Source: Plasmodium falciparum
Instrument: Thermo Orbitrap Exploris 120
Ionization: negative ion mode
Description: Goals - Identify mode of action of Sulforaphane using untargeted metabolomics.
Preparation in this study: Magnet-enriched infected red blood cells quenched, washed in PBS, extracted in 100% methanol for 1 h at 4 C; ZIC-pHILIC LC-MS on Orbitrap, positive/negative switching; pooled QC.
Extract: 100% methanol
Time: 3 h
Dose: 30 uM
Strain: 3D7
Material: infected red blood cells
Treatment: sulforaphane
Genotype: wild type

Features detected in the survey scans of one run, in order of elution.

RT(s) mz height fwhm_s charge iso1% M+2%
837 216.909 2.7e5 8 - - -
837 115.004 2.5e5 22 - - -
837 175.025 1.5e5 10 - - -
838 96.970 6.2e5 8 - - -
838 191.020 2.5e5 16 - - -
838 549.296 1.2e5 6 1 28 -
838 147.030 8.6e4 14 - - -
838 173.045 8.4e4 16 - - -
838 149.009 8.3e4 14 - - -
838 103.004 8.0e4 29 - - -
838 548.311 6.9e4 11 - - -
838 171.030 6.7e4 12 - - -
839 729.521 4.2e5 14 1 42 -
839 743.537 2.5e5 15 1 45 -
839 240.880 1.6e5 9 - - -
839 757.553 9.3e4 16 1 44 -
839 280.873 9.0e4 12 - - -
840 165.019 5.1e5 22 - - -
840 547.317 8.7e4 14 - - -
842 244.906 2.0e5 12 - - -
842 310.878 1.1e5 18 - - -
842 174.908 1.0e5 11 - - -
843 96.970 5.9e5 16 - - -
843 178.934 1.1e5 10 - - -
844 166.054 3.4e5 30 1 6 -
844 326.852 1.4e5 8 - - -
844 240.890 9.9e4 9 - - -
844 715.470 6.9e4 13 - - -
844 256.854 6.8e4 10 - - -
845 516.331 2.7e5 30 - - -
845 204.913 2.4e5 9 - - -
845 399.250 9.9e4 61 - - -
845 154.062 8.2e4 74 - - -
846 740.498 3.8e5 86 1 35 8
846 256.864 1.2e5 9 - - -
846 382.818 9.7e4 7 - - -
846 464.764 8.6e4 8 - - -
847 260.880 2.7e5 9 - - -
847 713.474 1.6e5 28 1 41 -
847 264.952 7.8e4 24 - - -
847 182.931 6.9e4 12 - - -
847 342.825 2.4e5 7 - - -
847 138.941 1.3e5 17 - - -
848 220.887 5.8e5 13 - - -
848 312.830 8.2e4 9 - - -
848 222.885 8.0e4 11 - - -
849 480.738 1.3e5 8 - - -
849 272.838 1.1e5 11 - - -
850 276.854 4.7e5 12 - - -
850 398.792 1.5e5 9 - - -
850 278.852 8.5e4 15 - - -
851 358.799 3.7e5 12 - - -
851 360.797 1.0e5 12 - - -
851 416.764 8.7e4 13 - - -
852 458.756 9.1e4 11 - - -
853 414.766 2.2e5 12 - - -
853 498.710 9.6e4 13 - - -
854 496.712 2.1e5 16 - - -
855 596.668 9.9e4 15 - - -
855 93.020 6.6e4 13 - - -
856 634.624 7.8e4 14 - - -
862 732.575 8.0e4 19 - - -
863 575.685 1.1e5 28 - - -
864 714.596 1.8e5 28 - - -
864 644.641 1.3e5 27 - - -
864 713.597 1.2e5 23 - - -
864 525.707 9.9e4 26 1 55 -
864 624.663 9.8e4 9 - - -
864 928.420 8.1e4 26 - - -
864 876.553 7.6e4 26 - - -
864 451.348 7.1e4 16 - - -
864 285.271 6.6e4 93 - - -
865 476.727 2.0e5 32 - - -
865 736.643 9.5e4 27 - - -
865 693.619 9.4e4 26 - - -
866 294.826 5.9e5 27 - - -
866 118.958 5.2e5 11 - - -
866 636.687 2.0e5 32 - - -
866 298.861 1.4e5 21 - - -
866 774.598 1.1e5 27 1 59 -
866 843.555 7.5e4 15 - - -
867 216.916 3.5e5 21 - - -
867 674.642 3.4e5 29 - - -
867 97.984 2.7e5 24 - - -
867 141.974 1.3e5 22 - - -
867 638.684 1.1e5 28 - - -
867 398.818 8.4e4 22 - - -
867 117.963 8.0e4 22 - - -
867 745.597 6.8e4 26 - - -
868 172.926 2.5e5 19 - - -
868 812.554 1.7e5 26 - - -
868 814.553 1.3e5 25 - - -
868 682.597 8.2e4 15 1 48 -
869 430.740 7.5e5 32 1 5 39
869 612.642 4.7e5 28 1 18 53
869 474.730 4.5e5 33 - - -
869 514.334 3.4e5 28 - - -
869 650.598 2.8e5 28 1 18 -
869 75.278 1.3e5 37 - - -
869 593.663 1.1e5 19 - - -
